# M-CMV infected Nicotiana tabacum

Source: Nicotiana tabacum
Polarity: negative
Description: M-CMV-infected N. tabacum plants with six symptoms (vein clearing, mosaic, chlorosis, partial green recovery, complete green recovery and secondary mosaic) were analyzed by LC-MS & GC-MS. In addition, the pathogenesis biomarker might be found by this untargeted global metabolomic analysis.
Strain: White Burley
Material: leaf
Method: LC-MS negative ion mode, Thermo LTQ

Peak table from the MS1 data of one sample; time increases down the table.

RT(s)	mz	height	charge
339	916.5	1.5e4	-
339	396.9	8.5e3	-
339	219.2	7.0e4	1
339	743.6	5.9e4	1
339	269.4	4.2e4	1
339	836.0	8.8e3	-
339	379.6	6.1e3	-
340	412.3	1.1e4	-
340	295.4	5.5e3	-
340	336.5	4.1e4	1
340	936.8	1.6e4	-
340	411.9	1.4e4	1
340	793.7	5.0e3	-
341	939.5	3.1e4	-
341	791.6	1.4e4	-
341	339.5	1.3e4	1
341	398.1	8.2e3	-
341	941.6	7.4e3	-
341	355.1	6.2e3	-
341	762.8	5.1e3	-
341	937.5	7.7e4	-
341	499.5	1.2e4	-
341	923.6	7.3e3	1
341	685.6	7.2e3	-
341	830.6	7.0e3	-
342	513.3	2.8e4	1
342	186.1	1.2e4	-
342	763.7	7.6e3	1
342	816.6	6.1e3	-
343	938.5	5.3e4	-
343	940.5	1.4e4	-
343	834.2	1.0e4	-
343	829.7	9.1e3	-
343	923.3	8.7e3	-
343	680.8	8.4e3	1
343	397.2	6.1e3	-
343	773.3	3.8e5	1
343	646.8	9.6e3	1
343	661.8	9.1e3	-
344	636.8	2.3e4	-
